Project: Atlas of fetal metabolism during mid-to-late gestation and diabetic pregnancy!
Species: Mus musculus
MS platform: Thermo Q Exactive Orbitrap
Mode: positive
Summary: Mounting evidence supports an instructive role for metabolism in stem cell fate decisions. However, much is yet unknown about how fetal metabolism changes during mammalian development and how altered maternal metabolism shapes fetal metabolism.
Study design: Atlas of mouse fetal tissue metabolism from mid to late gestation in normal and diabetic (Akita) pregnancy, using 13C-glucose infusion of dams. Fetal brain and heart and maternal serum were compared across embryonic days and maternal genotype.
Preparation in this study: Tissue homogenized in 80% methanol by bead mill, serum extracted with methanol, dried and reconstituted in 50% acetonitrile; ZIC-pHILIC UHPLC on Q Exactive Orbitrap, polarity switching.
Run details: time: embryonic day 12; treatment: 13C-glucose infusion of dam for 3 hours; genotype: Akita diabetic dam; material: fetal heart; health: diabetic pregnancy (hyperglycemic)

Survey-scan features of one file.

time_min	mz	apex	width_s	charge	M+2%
13.91	325.895	1.7e4	28	-	-
13.91	212.078	1.7e4	111	-	-
13.91	469.019	1.5e4	28	-	-
13.91	300.843	8.9e3	27	-	-
13.91	270.180	7.9e3	264	-	-
13.91	143.070	5.7e3	312	-	-
13.91	344.927	5.4e3	21	-	-
13.97	279.914	6.6e4	28	-	-
13.97	284.869	6.1e4	28	-	-
13.97	306.851	1.9e4	28	-	-
13.97	473.974	1.2e4	24	-	-
13.97	360.905	1.2e4	24	-	-
13.97	260.010	8.7e3	243	-	-
13.97	278.861	8.2e3	24	-	-
13.97	320.927	7.9e3	24	-	-
13.97	298.273	7.6e3	72	-	-
13.97	495.956	7.4e3	27	-	-
13.97	316.927	7.1e3	14	-	-
13.97	382.886	6.0e3	17	-	-
13.97	328.833	5.1e3	14	-	-
14.03	366.909	8.3e3	27	-	-
14.09	297.289	7.4e3	79	-	-
14.09	536.163	4.8e3	27	-	-
14.15	242.999	1.1e4	281	-	-
14.15	156.990	7.3e3	234	-	-
14.15	127.086	4.7e3	45	-	-
14.15	78.956	4.6e3	20	-	-
14.15	135.080	4.4e3	83	-	-
14.15	137.025	4.3e3	24	-	-
14.15	257.266	4.1e3	17	-	-
14.20	190.957	4.4e3	55	-	-
14.32	337.898	1.9e5	27	-	-
14.32	354.924	1.4e5	24	-	-
14.32	212.176	4.7e4	93	-	-
14.32	548.985	6.5e3	17	-	-
14.32	118.090	5.1e3	31	-	-
14.32	137.081	4.2e3	14	-	-
14.37	342.853	5.8e4	27	-	-
14.37	359.880	5.7e4	27	-	-
14.37	364.835	4.7e4	27	-	-
14.37	386.817	1.8e4	24	-	-
14.37	400.894	1.5e4	24	-	-
14.37	405.849	9.1e3	24	-	-
14.37	553.941	7.5e3	17	-	-
14.37	416.871	7.4e3	17	-	-
14.37	408.799	6.7e3	17	-	-
14.37	118.120	6.1e3	14	-	-
14.37	380.809	5.8e3	14	-	-
14.37	104.099	5.6e3	20	-	-
14.37	288.252	5.4e3	55	-	-
14.37	213.132	5.1e3	27	-	-
14.37	210.112	4.4e3	34	-	-
14.37	165.102	3.8e3	35	-	-
14.37	104.067	3.8e3	38	-	-
14.43	447.345	5.2e3	38	-	-
14.43	205.118	4.4e3	24	-	-
14.49	208.934	5.1e3	42	-	-
14.49	415.209	4.9e3	31	-	-
14.49	342.169	4.6e3	73	-	-
14.49	198.007	4.5e3	38	-	-
14.49	182.117	4.3e3	38	-	-
14.49	198.905	3.9e3	38	-	-
14.49	201.148	3.6e3	24	-	-
14.55	246.242	4.5e3	59	-	-
14.60	236.112	6.2e3	237	-	-
14.60	406.221	5.8e3	66	-	-
14.60	186.952	5.8e3	76	-	-
14.60	227.200	4.6e3	38	-	-
14.60	82.014	4.0e3	24	-	-
14.66	213.064	5.2e3	76	-	-
14.72	150.026	4.6e3	31	-	-
14.72	369.999	4.4e3	24	-	-
14.72	123.007	4.2e3	45	-	-
14.72	232.190	4.2e3	21	-	-
14.72	272.032	4.1e3	69	-	-
14.77	104.099	4.7e3	24	-	-
14.77	226.904	4.2e3	66	-	-
14.83	434.890	3.2e4	24	-	-
14.83	417.864	1.6e4	21	-	-
14.83	171.088	5.7e3	35	-	-
14.83	314.178	4.7e3	48	-	-
14.89	212.014	5.1e4	17	-	-
14.89	497.886	1.0e4	21	-	-
14.89	439.846	1.0e4	24	-	-
14.89	118.050	5.8e3	196	-	-
14.89	444.801	4.9e3	14	-	-
14.89	388.195	4.6e3	38	-	-
14.89	421.320	4.3e3	76	-	-
14.89	496.837	4.3e3	17	-	-
14.95	212.126	6.3e4	28	1	-
14.95	212.011	3.3e4	24	-	-
14.95	172.109	5.1e3	52	-	-
14.95	279.092	4.5e3	42	-	-
14.95	242.907	3.9e3	24	-	-
15.00	212.064	3.9e4	28	-	-
15.00	217.949	2.1e4	291	-	-
15.00	214.180	4.9e3	24	-	-
15.06	212.130	6.6e4	66	1	-
15.06	118.120	5.6e3	24	-	-
15.06	213.184	4.3e3	21	-	-
15.12	197.008	1.3e4	274	-	-
15.12	118.082	5.3e3	258	-	-
15.12	144.043	4.3e3	28	-	-
15.18	139.075	4.7e3	114	-	-
15.18	118.090	4.6e3	55	-	-
15.18	250.932	4.5e3	24	-	-
15.18	108.081	4.5e3	14	-	-
15.24	195.974	5.0e3	62	-	-
15.24	121.973	4.7e3	35	-	-
15.24	159.101	4.4e3	69	-	-
15.29	275.090	2.2e4	288	-	-
15.29	212.073	2.1e4	38	-	-
15.29	212.120	1.2e4	66	-	-
15.29	143.048	6.0e3	213	-	-
15.29	362.022	3.9e3	31	-	-
15.36	212.116	1.8e4	42	-	-
15.36	239.932	1.3e4	298	-	-
15.36	138.066	4.9e3	59	-	-
15.36	447.345	4.6e3	110	-	-
15.36	123.117	4.3e3	69	-	-
15.47	354.022	5.3e3	193	-	-
15.47	288.252	5.1e3	72	-	-
15.47	260.911	4.6e3	62	-	-
15.47	137.081	4.5e3	38	-	-
15.53	212.126	6.1e4	24	-	-
15.53	209.068	2.1e4	203	-	-
15.53	202.068	1.4e4	216	-	-
15.53	340.028	8.5e3	265	-	-
15.53	251.054	6.1e3	189	-	-
15.53	118.091	5.1e3	52	-	-
15.53	280.983	4.9e3	141	-	-
15.53	296.917	4.6e3	69	-	-
15.58	145.108	2.4e4	38	-	-
15.58	376.016	5.7e3	90	-	-
15.58	220.919	5.2e3	35	-	-
15.58	246.242	4.5e3	52	-	-
15.58	245.149	4.1e3	34	-	-
15.64	212.011	4.0e4	24	-	-
15.64	354.034	1.4e4	315	-	-
15.64	104.082	1.2e4	48	-	-
15.64	234.089	4.8e3	93	-	-
15.64	232.190	4.7e3	42	-	-
15.70	118.097	8.6e3	48	-	-
15.70	124.041	6.7e3	55	-	-
15.70	118.052	4.8e3	34	-	-
15.70	244.902	4.7e3	90	-	-
15.70	101.060	4.2e3	89	-	-
15.70	108.081	4.0e3	24	-	-
15.75	130.097	8.5e3	58	-	-
15.75	314.048	6.0e3	172	-	-
15.75	204.159	5.9e3	165	-	-
15.75	299.257	5.2e3	147	-	-
15.75	172.110	5.1e3	45	-	-
15.82	212.014	3.4e4	38	-	-
15.82	291.068	2.3e4	281	-	-
15.82	163.032	1.8e4	308	-	-
15.82	120.102	9.2e3	179	-	-
15.82	178.902	3.8e3	38	-	-
15.87	297.959	2.2e4	192	-	-
15.87	212.138	1.9e4	52	-	-
15.87	78.956	5.3e3	103	-	-
15.87	127.075	4.5e3	48	-	-
15.87	136.946	4.3e3	28	-	-
15.93	212.177	5.1e4	31	-	-
15.93	118.120	6.4e3	45	-	-
15.93	331.001	4.7e3	41	-	-
15.93	354.283	4.6e3	48	-	-
15.99	220.919	5.0e3	27	-	-
15.99	135.080	4.5e3	38	-	-
16.04	356.005	1.2e4	268	-	-
16.04	221.016	1.1e4	291	-	-
16.04	277.094	5.9e3	231	-	-
16.04	432.885	4.7e3	69	-	-
16.04	394.188	4.6e3	34	-	-
16.04	137.025	4.4e3	65	-	-
16.10	137.983	4.8e4	312	-	-
16.10	122.006	3.6e4	308	-	-
16.10	290.034	2.0e4	298	-	-
16.10	304.936	7.8e3	244	-	-
16.10	213.123	5.6e3	93	-	-
16.10	335.156	5.5e3	97	-	-
16.10	272.257	4.7e3	207	-	-
16.10	187.144	4.5e3	24	-	-
16.10	403.936	4.4e3	27	-	-
16.15	247.982	9.9e3	158	-	-
16.15	219.970	5.9e3	155	-	-
16.15	337.939	4.5e3	24	-	-
16.21	96.958	1.3e4	294	-	-
16.21	251.977	1.2e4	165	-	-
16.21	351.936	1.1e4	182	-	-
16.21	418.891	9.3e3	175	-	-
16.21	378.899	6.5e3	134	-	-
16.21	139.075	5.8e3	137	-	-
16.21	195.974	5.4e3	96	-	-
16.21	222.112	5.1e3	48	-	-
16.21	259.962	5.0e3	134	-	-
16.21	342.169	4.9e3	158	-	-
16.21	223.986	4.8e3	162	-	-
16.21	272.032	4.7e3	100	-	-
16.21	240.997	4.5e3	76	-	-
